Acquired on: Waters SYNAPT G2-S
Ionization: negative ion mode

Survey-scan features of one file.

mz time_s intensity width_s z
497.205 381 1.6e3 6 -
196.098 381 1.5e3 4 -
357.157 381 1.3e3 6 -
214.145 381 1.2e3 4 -
258.171 381 1.1e3 10 -
311.151 381 5.3e2 12 -
245.013 381 4.3e2 8 -
395.171 381 3.7e2 8 -
175.025 382 3.1e3 9 -
282.135 382 2.6e3 4 -
334.167 382 2.4e3 3 -
455.194 382 1.3e3 4 -
1003.510 382 1.3e3 4 -
297.170 382 1.2e3 8 -
240.125 382 5.8e2 4 -
304.122 383 3.3e3 6 1
215.129 383 2.1e3 4 -
399.203 383 1.1e3 4 -
381.197 383 3.2e2 9 -
719.316 384 3.9e3 5 -
389.182 384 1.3e3 9 -
249.116 384 1.1e3 8 -
263.129 384 8.7e2 8 -
551.121 384 5.0e2 11 -
317.143 384 4.0e2 12 -
512.270 385 4.5e3 6 1
364.181 385 3.1e3 5 -
388.179 385 1.6e3 8 -
457.211 385 1.4e3 8 -
358.134 385 1.1e3 6 -
711.318 385 1.1e3 4 -
307.032 385 9.7e2 8 -
235.134 385 7.3e2 10 -
389.218 385 6.9e2 11 -
379.014 385 6.8e2 17 -
346.134 385 6.6e2 5 -
515.285 385 4.6e2 5 -
161.100 386 2.7e3 5 -
457.207 386 1.5e3 8 -
431.231 386 1.1e3 5 -
433.209 386 8.6e2 17 -
243.160 386 6.3e2 7 -
367.177 386 6.0e2 6 -
367.214 386 5.6e2 12 -
421.192 386 4.0e2 8 -
240.043 386 3.1e2 5 -
283.062 387 4.6e3 3 -
268.038 387 1.5e3 6 -
267.030 387 1.3e3 3 -
473.075 387 1.2e3 4 -
297.040 387 1.2e3 4 -
691.190 387 1.0e3 5 -
362.163 387 8.9e2 13 -
433.244 387 7.4e2 6 -
164.071 387 7.1e2 29 -
244.102 387 5.9e2 5 -
147.045 387 3.2e2 19 -
473.143 387 2.8e2 9 -
257.140 387 2.7e2 8 -
427.199 388 3.7e3 5 1
267.124 388 1.0e3 9 -
284.151 388 5.6e2 5 -
468.953 388 4.7e2 12 -
497.077 388 3.9e2 26 -
261.114 388 3.8e2 13 -
216.910 388 3.1e2 15 -
543.048 388 3.0e2 10 -
413.219 389 4.1e3 4 1
696.312 389 2.8e3 3 -
411.203 389 2.3e3 4 1
345.150 389 1.5e3 6 -
299.186 389 5.2e2 26 -
243.034 389 4.2e2 12 -
511.220 389 3.7e2 10 -
291.000 389 3.1e2 6 -
719.315 390 4.3e3 3 2
222.113 390 3.2e3 4 -
255.160 390 1.3e3 5 -
370.985 390 9.5e2 10 -
386.165 390 8.5e2 7 -
282.137 390 5.1e2 5 -
315.182 390 5.1e2 8 -
373.187 390 4.7e2 11 -
536.253 390 4.5e2 5 -
359.165 390 4.4e2 6 -
226.018 390 4.2e2 10 -
323.150 390 2.7e2 11 -
376.144 391 4.6e3 5 1
337.039 391 4.5e3 10 1
256.156 391 4.2e3 4 1
1088.501 391 3.8e3 6 -
667.304 391 2.8e3 3 -
356.154 391 2.7e3 6 -
637.323 391 2.5e3 3 -
201.113 391 1.6e3 5 -
295.156 391 1.6e3 4 -
711.318 391 1.3e3 4 2
369.124 391 1.2e3 5 -
265.145 391 9.3e2 8 -
265.110 391 8.9e2 13 -
313.167 391 8.6e2 13 -
638.288 391 7.4e2 8 -
393.029 391 7.0e2 9 -
328.121 391 6.2e2 5 -
447.222 391 4.1e2 12 -
285.171 391 4.0e2 17 -
318.138 391 2.6e2 12 -
387.112 393 4.7e3 6 -
467.192 393 4.2e3 3 -
270.171 393 2.7e3 6 -
419.229 393 2.6e3 5 -
956.497 393 1.2e3 3 -
349.202 393 1.2e3 8 -
248.129 393 1.1e3 4 -
403.198 393 1.0e3 9 -
313.071 393 9.0e2 6 -
299.023 393 8.6e2 9 -
350.202 393 6.3e2 4 -
681.311 393 4.0e2 4 -
233.154 393 3.2e2 4 -
320.101 393 2.8e2 5 -
437.183 394 2.9e3 6 -
1001.500 394 1.6e3 3 -
299.056 394 1.2e3 11 -
213.023 394 8.2e2 11 -
527.034 394 5.5e2 23 -
181.123 394 5.0e2 10 -
469.170 394 4.6e2 7 -
371.209 394 3.7e2 11 -
191.020 394 3.0e2 16 -
403.234 395 3.6e3 5 -
197.064 395 2.0e3 3 -
285.040 395 1.8e3 13 1
281.139 395 1.1e3 22 -
483.225 395 1.0e3 4 -
237.111 395 1.0e3 8 -
219.066 395 8.2e2 10 -
288.091 395 7.0e2 7 -
333.150 395 6.7e2 8 -
421.189 395 5.3e2 6 -
279.160 395 4.5e2 9 -
435.252 395 3.5e2 7 -
364.998 396 3.6e3 12 -
346.170 396 1.9e3 9 1
162.023 396 1.5e3 5 -
455.190 396 9.0e2 7 -
514.074 396 5.0e2 44 -
957.504 396 4.7e2 6 -
308.152 396 4.7e2 8 -
325.202 396 4.0e2 37 -
527.048 396 3.8e2 20 -
310.166 396 2.8e2 17 -
227.129 397 4.5e3 5 1
183.139 397 2.7e3 4 -
425.183 397 1.9e3 7 -
367.140 397 1.5e3 14 -
266.140 397 1.3e3 6 -
251.128 397 1.2e3 5 -
193.035 397 1.2e3 8 -
362.071 397 9.4e2 7 -
460.252 397 8.1e2 5 -
371.171 397 7.4e2 5 -
367.049 397 7.4e2 19 -
421.163 397 6.7e2 19 -
443.193 397 6.2e2 10 -
431.194 397 4.1e2 9 -
343.141 397 4.1e2 11 -
453.144 397 3.3e2 7 -
391.236 397 3.1e2 10 -
216.910 397 3.0e2 16 -
288.128 398 2.3e3 10 1
269.139 398 2.2e3 5 -
513.141 398 1.9e3 5 1
225.113 398 1.6e3 5 -
283.119 398 1.6e3 17 1
406.192 398 1.6e3 4 -
423.205 398 7.8e2 8 -
451.198 398 7.2e2 15 -
269.176 398 5.9e2 15 -
395.207 398 5.4e2 8 -
314.107 398 4.4e2 12 -
395.172 398 4.1e2 6 -
369.229 398 3.7e2 14 -
412.177 398 3.6e2 7 -
283.192 398 3.4e2 22 -
329.197 398 3.3e2 7 -
447.165 398 3.0e2 5 -
270.171 399 3.9e3 4 -
271.155 399 1.8e3 4 -
157.123 399 1.6e3 3 -
345.228 399 1.6e3 3 -
350.165 399 4.8e2 13 -
180.912 399 4.4e2 69 -
292.118 399 4.0e2 10 -
373.259 399 3.7e2 8 -
259.028 399 3.6e2 9 -
378.159 399 3.6e2 6 -
427.233 399 3.1e2 8 -
155.108 400 8.9e2 5 -
365.162 400 6.1e2 5 -
